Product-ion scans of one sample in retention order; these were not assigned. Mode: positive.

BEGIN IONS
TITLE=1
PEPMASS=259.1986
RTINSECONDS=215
86.096 999
160.131 672
72.080 488
161.134 46
87.099 39
146.116 29
73.084 24
END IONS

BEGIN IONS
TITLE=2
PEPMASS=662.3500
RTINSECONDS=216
298.173 999
217.116 733
185.090 602
445.239 510
417.244 312
157.095 267
86.096 222
364.182 213
280.162 188
299.176 164
446.242 121
211.142 112
662.350 87
183.147 83
418.248 80
218.119 69
120.079 66
358.209 62
186.092 54
70.065 51
245.125 49
365.185 42
END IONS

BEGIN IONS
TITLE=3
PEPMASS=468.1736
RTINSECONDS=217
133.063 999
207.078 301
233.056 184
190.051 165
120.079 156
104.070 145
144.010 128
105.069 104
134.066 100
336.118 88
130.048 76
76.021 55
217.131 49
159.089 47
116.015 45
183.148 40
70.065 38
158.079 38
161.058 37
136.074 34
86.096 33
208.081 32
END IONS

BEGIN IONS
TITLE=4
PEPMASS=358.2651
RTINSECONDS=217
86.095 999
199.178 354
120.079 106
159.091 81
129.101 72
216.099 69
245.183 62
136.074 48
87.099 41
167.068 36
70.065 34
130.063 32
110.069 32
84.079 32
132.080 29
227.173 28
170.058 27
270.121 26
200.182 25
157.133 24
185.164 24
158.118 21
END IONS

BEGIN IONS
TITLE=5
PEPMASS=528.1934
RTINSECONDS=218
161.058 999
193.084 348
133.063 230
207.077 209
162.061 121
233.056 118
336.118 108
190.051 88
105.069 68
104.069 62
144.010 52
194.087 44
76.021 25
130.048 25
134.066 23
143.057 23
END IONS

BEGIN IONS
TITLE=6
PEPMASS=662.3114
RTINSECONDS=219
131.047 999
161.090 830
163.073 714
208.058 371
238.068 345
414.126 335
173.126 264
161.058 249
116.069 216
256.078 213
274.088 213
193.084 156
207.077 147
226.068 134
444.138 129
86.095 128
130.048 120
159.090 104
132.051 101
415.132 96
462.148 89
136.073 86
END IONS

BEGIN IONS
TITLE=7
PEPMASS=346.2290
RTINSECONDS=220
159.111 999
86.095 768
146.116 559
72.080 546
171.147 511
160.131 325
199.179 160
114.090 130
245.183 80
199.141 80
143.116 68
231.168 62
147.119 55
118.085 54
172.150 53
178.087 51
120.080 51
87.098 49
87.055 48
187.105 42
104.051 40
161.062 32
END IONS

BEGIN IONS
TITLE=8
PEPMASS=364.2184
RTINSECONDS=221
120.079 999
86.095 228
159.090 173
121.083 93
132.079 88
233.162 87
170.058 83
251.135 76
130.063 62
207.110 58
186.120 49
129.100 42
142.063 40
136.073 37
110.071 36
103.052 28
144.080 28
104.053 23
157.133 22
70.064 20
END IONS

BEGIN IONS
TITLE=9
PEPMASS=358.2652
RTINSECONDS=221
86.095 999
199.178 312
120.079 181
159.090 121
129.101 116
245.183 97
136.074 69
132.079 68
170.057 59
207.110 53
87.098 52
197.126 51
84.080 48
200.182 47
132.100 44
130.062 43
187.142 43
70.065 40
227.173 39
158.115 35
186.123 32
84.043 29
END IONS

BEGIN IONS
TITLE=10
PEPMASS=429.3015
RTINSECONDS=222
86.095 999
185.163 924
213.158 365
199.179 322
217.152 284
120.079 184
227.172 112
186.166 107
136.074 105
203.137 100
72.080 92
173.128 75
87.099 70
214.159 57
129.101 39
110.070 35
200.182 34
218.155 33
201.122 32
157.133 27
159.090 26
210.109 25
END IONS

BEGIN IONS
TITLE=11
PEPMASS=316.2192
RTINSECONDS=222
129.101 999
86.096 564
160.132 463
72.080 312
120.080 105
84.044 61
158.080 54
130.103 54
157.095 44
130.085 37
84.080 32
186.121 30
161.134 28
70.065 25
143.118 24
110.069 22
204.121 21
END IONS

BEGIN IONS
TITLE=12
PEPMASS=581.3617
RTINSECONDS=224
197.127 999
169.133 979
342.237 909
169.097 828
141.102 473
581.363 383
222.123 337
245.185 280
120.080 256
194.118 241
337.186 232
240.134 215
343.240 190
436.254 167
146.117 154
268.163 143
198.130 138
70.064 136
293.185 122
408.259 118
413.275 112
170.137 111
END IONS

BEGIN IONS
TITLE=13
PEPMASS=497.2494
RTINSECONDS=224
177.054 999
145.028 329
178.057 137
234.112 135
183.149 118
211.143 87
325.106 81
176.091 51
408.144 50
386.227 49
149.059 48
155.117 47
289.173 42
351.084 41
120.080 40
497.243 39
86.096 39
117.034 38
131.049 35
229.153 34
322.211 33
307.094 32
END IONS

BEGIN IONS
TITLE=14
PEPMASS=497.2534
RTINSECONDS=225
177.055 999
145.029 321
234.113 147
178.059 119
325.108 94
155.119 48
408.146 47
117.034 43
149.060 38
351.087 36
497.249 36
146.032 32
322.213 31
382.167 31
307.097 29
172.145 25
183.150 24
END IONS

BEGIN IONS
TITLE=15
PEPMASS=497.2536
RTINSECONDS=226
177.055 999
145.029 345
234.113 137
178.059 121
325.108 92
155.119 60
117.034 47
408.145 47
149.060 42
351.088 40
146.033 35
307.097 34
497.249 30
172.145 27
322.213 27
235.116 23
293.082 23
326.112 23
382.167 21
479.219 21
END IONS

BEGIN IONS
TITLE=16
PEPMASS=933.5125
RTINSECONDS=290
358.233 999
576.286 489
933.514 294
429.217 279
505.303 234
715.440 218
359.236 207
211.145 205
199.108 204
577.288 163
548.292 156
401.222 140
261.181 130
298.123 117
316.133 113
183.150 108
716.443 100
445.245 85
298.177 80
558.276 72
430.219 68
506.307 67
END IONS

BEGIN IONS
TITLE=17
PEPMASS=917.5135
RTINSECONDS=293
358.232 999
560.292 565
917.515 319
715.441 280
211.144 266
413.221 261
505.304 219
532.296 201
300.137 197
561.296 182
199.109 181
716.443 150
359.234 149
183.150 130
261.180 124
385.228 116
330.216 86
489.251 77
203.086 73
228.171 67
414.228 67
506.304 66
END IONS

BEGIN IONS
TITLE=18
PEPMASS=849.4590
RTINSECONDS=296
847.446 999
453.336 317
435.326 315
849.452 128
247.079 113
454.340 109
169.052 93
86.098 90
159.093 90
436.337 83
136.076 77
120.083 59
127.039 59
201.126 47
455.348 44
215.142 44
211.143 43
437.335 41
187.063 37
70.067 37
104.054 37
411.254 36
END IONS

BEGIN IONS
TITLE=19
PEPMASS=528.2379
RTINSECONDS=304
161.060 999
193.086 734
133.066 210
162.064 145
177.056 141
194.089 68
205.070 64
105.069 57
311.065 55
169.050 38
145.030 34
215.070 30
159.095 28
147.040 26
134.070 24
487.151 23
293.058 22
120.081 21
129.099 20
END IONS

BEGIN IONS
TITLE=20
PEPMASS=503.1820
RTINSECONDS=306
503.183 999
311.069 571
457.142 206
131.049 141
295.072 135
185.058 130
293.057 114
312.070 84
216.123 70
163.076 66
307.128 62
341.114 58
458.146 56
250.093 54
233.090 51
400.125 35
132.054 33
227.140 30
263.101 29
313.065 26
164.079 26
261.084 24
END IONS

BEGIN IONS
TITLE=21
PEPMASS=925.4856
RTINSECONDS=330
437.342 999
922.011 471
438.348 334
455.353 230
205.070 226
187.149 122
923.012 120
187.063 99
175.148 85
456.358 69
127.039 64
439.348 62
189.164 60
409.350 54
201.165 52
559.360 50
249.186 46
419.332 40
203.181 40
86.097 37
121.101 37
159.119 36
END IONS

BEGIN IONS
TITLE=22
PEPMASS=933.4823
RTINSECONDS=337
435.325 999
169.050 967
453.337 908
931.468 699
109.028 512
436.330 400
454.340 346
331.102 261
127.040 140
933.473 105
139.039 90
437.335 82
455.342 71
170.052 70
211.061 69
271.082 59
451.324 58
110.032 53
332.109 51
471.345 41
185.134 39
531.348 38
END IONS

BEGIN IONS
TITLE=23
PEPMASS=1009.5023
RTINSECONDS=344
289.093 999
229.072 770
437.343 588
169.049 483
127.039 294
438.344 223
187.061 174
290.095 166
103.040 133
230.073 111
211.061 109
455.353 106
109.028 105
247.081 56
187.146 54
902.427 48
439.347 45
189.164 40
81.034 40
170.054 39
249.182 39
188.065 35
END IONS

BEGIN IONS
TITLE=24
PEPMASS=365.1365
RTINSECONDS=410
365.137 999
203.053 168
185.045 27
243.098 25
END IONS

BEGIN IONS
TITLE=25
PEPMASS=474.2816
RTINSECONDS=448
133.086 999
228.976 801
123.116 771
END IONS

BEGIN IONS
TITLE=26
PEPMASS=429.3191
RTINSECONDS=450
429.319 999
313.275 103
219.014 47
414.274 34
END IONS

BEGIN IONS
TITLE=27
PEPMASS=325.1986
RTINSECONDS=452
186.222 999
325.199 926
187.226 159
184.208 112
269.139 75
145.053 39
END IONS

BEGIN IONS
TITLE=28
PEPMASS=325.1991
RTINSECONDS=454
186.222 999
325.199 956
184.206 142
269.135 75
END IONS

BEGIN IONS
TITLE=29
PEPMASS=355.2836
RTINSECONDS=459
355.282 999
263.237 128
109.103 100
95.086 94
81.071 91
119.084 64
121.102 64
123.117 63
107.085 61
245.229 61
161.134 53
135.115 51
337.277 48
149.132 48
147.118 45
91.054 43
137.131 40
99.079 35
97.103 33
79.054 33
175.148 33
END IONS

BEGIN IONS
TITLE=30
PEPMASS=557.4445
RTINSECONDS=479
557.447 999
398.377 114
160.078 91
365.107 65
399.388 34
END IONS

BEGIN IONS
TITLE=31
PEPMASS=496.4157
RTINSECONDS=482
496.415 999
177.055 185
203.052 116
234.113 85
494.566 51
146.025 47
END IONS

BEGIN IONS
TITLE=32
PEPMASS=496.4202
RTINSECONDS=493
496.417 999
140.068 215
133.087 158
89.059 124
177.054 117
479.396 63
234.111 62
177.114 50
494.565 42
203.055 42
441.206 37
365.103 36
364.175 34
308.112 33
182.115 32
END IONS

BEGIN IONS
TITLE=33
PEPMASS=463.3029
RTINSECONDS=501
263.126 999
461.288 524
463.302 514
264.130 180
160.088 154
361.269 117
360.259 114
161.095 84
180.077 83
339.285 69
199.130 57
124.016 55
111.082 53
239.201 52
END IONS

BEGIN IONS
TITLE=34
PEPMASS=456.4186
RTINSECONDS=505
456.420 999
152.109 113
140.107 68
339.282 60
END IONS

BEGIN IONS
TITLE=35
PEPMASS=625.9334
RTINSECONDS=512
623.031 999
622.029 254
624.032 180
541.014 65
540.005 54
559.020 48
477.982 47
133.087 45
558.013 30
475.994 29
331.962 23
623.416 23
478.985 23
455.994 22
283.268 22
END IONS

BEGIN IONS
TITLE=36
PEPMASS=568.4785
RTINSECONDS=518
169.195 999
213.219 881
467.372 826
301.273 814
89.062 559
310.288 507
309.277 326
203.058 311
359.310 303
END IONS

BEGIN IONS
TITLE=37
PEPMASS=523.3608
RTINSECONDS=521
523.362 999
313.272 118
521.345 112
211.094 108
315.293 100
365.108 88
257.248 79
89.060 74
267.121 69
85.102 60
203.056 49
209.080 48
147.101 41
178.995 41
212.104 40
131.109 39
381.333 37
507.427 37
END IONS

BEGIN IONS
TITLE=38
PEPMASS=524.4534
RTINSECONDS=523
522.596 999
89.059 170
203.052 96
365.105 91
257.241 80
184.073 75
85.102 61
315.290 61
522.512 61
131.106 58
169.194 58
381.336 53
524.453 52
END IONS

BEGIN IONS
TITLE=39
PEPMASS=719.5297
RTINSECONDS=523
719.529 999
306.279 639
307.283 148
577.518 141
313.274 130
282.280 53
365.107 51
184.075 34
314.276 31
578.522 29
308.291 28
467.376 26
575.505 22
576.505 21
95.083 21
239.236 19
579.524 15
716.457 14
717.458 13
END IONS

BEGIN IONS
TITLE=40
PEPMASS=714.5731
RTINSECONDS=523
306.279 999
577.517 166
307.284 150
313.274 135
282.282 90
301.277 71
365.104 68
575.502 59
117.090 58
257.246 49
169.194 42
89.060 41
133.090 40
714.579 39
213.219 37
302.279 31
711.437 30
239.239 26
283.289 26
314.274 24
308.296 22
221.135 22
END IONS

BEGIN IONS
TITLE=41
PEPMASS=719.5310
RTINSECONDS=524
306.279 999
719.529 749
307.284 248
577.519 190
313.274 147
578.523 78
308.289 65
282.276 63
184.073 58
365.105 53
467.375 52
576.513 48
575.506 39
239.236 37
314.282 34
623.489 28
580.523 21
622.489 20
END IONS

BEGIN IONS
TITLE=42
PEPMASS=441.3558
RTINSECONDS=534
441.356 999
438.504 141
439.508 58
154.970 16
184.077 11
203.054 10
END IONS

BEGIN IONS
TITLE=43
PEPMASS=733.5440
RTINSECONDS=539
733.544 999
184.074 59
433.234 17
365.091 9
731.533 8
366.107 7
306.278 6
177.089 6
314.277 6
185.075 6
END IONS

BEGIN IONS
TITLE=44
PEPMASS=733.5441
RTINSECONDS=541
733.544 999
184.074 114
433.232 36
306.280 26
730.485 26
365.102 18
731.525 16
730.988 15
314.287 14
731.386 13
313.270 12
338.274 12
731.470 11
665.495 11
END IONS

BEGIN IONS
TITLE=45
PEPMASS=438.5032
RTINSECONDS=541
438.503 999
189.131 27
END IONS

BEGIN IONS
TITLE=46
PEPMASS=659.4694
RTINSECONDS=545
659.470 999
365.108 104
312.299 39
311.296 37
313.296 31
133.086 28
177.113 23
229.144 16
89.059 12
END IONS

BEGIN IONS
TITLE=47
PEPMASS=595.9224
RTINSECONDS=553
333.189 999
133.087 842
377.216 838
89.059 690
313.276 648
365.104 533
117.092 491
289.162 491
144.073 444
85.102 436
329.300 419
221.140 406
334.194 390
99.117 360
188.109 334
END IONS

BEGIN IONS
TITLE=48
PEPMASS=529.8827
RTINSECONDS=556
133.086 999
365.107 901
339.294 814
89.060 595
195.099 519
177.112 443
221.139 397
377.215 378
203.053 334
493.384 310
144.078 307
229.145 290
527.151 278
527.391 219
251.123 207
340.292 202
525.282 197
END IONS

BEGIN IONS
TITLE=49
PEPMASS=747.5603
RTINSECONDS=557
747.560 999
184.074 170
313.277 86
337.273 73
603.539 46
365.107 25
604.535 22
338.278 18
314.276 17
185.077 14
605.543 13
575.503 12
308.294 9
366.113 9
577.515 9
339.290 9
309.299 7
307.281 7
310.306 7
576.511 6
711.495 6
END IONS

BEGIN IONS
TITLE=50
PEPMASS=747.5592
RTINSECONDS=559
747.559 999
184.073 299
313.275 145
337.276 134
603.535 74
604.536 54
338.281 48
365.105 44
314.278 33
185.075 24
309.298 23
575.508 23
306.281 23
745.546 22
605.539 15
163.150 15
308.290 15
339.288 14
98.985 14
576.509 14
END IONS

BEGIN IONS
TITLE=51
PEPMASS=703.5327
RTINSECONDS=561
703.533 999
365.105 340
203.053 35
366.109 29
185.045 18
163.060 14
145.048 11
89.061 11
325.119 10
575.495 8
184.071 7
END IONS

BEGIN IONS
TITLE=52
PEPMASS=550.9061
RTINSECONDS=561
377.214 999
365.106 837
333.189 818
133.088 552
433.246 466
113.134 462
289.163 428
END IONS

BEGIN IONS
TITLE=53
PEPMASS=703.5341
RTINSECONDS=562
703.534 999
365.105 219
203.054 20
366.108 13
145.051 9
163.060 6
258.250 6
127.038 5
185.044 5
END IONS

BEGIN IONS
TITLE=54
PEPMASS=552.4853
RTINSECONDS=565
550.632 999
365.103 404
285.280 199
117.090 176
333.193 176
177.115 154
85.103 146
412.395 144
200.976 140
END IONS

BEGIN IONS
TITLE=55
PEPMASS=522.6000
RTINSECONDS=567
522.598 999
365.107 135
203.054 46
381.329 46
178.993 39
185.041 22
270.316 19
366.109 18
END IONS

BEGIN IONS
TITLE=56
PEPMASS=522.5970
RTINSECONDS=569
522.598 999
365.107 115
381.332 43
178.993 42
270.315 29
366.112 19
203.050 18
END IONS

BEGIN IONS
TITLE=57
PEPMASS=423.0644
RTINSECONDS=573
365.106 999
203.052 440
366.111 227
185.043 165
367.111 60
137.062 36
204.055 34
365.049 34
END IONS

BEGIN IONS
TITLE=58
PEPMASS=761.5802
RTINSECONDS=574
761.574 999
184.073 624
365.105 149
185.077 44
337.274 35
366.110 31
575.496 30
758.520 29
758.569 29
457.227 28
459.249 27
313.273 23
117.091 20
576.514 19
759.572 18
423.064 16
758.023 16
END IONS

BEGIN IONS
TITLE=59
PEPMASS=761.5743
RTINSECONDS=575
761.575 999
184.074 568
365.105 193
459.249 35
575.506 30
313.274 29
185.078 29
457.237 29
423.063 27
576.504 27
758.568 24
337.280 24
366.104 20
759.559 15
758.027 14
339.289 12
437.202 12
758.528 12
175.134 11
END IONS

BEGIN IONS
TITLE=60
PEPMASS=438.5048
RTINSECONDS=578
438.504 999
154.969 121
200.977 69
END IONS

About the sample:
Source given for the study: food metagenome
MS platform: maXis
Preparation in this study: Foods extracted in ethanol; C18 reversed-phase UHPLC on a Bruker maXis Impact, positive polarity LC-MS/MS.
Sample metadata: method: C18 RP-UHPLC, positive mode, maXis Impact; extract: ethanol; material: food; dose: 1x dilution
Title: FOOD Project - Plate 1
Keywords: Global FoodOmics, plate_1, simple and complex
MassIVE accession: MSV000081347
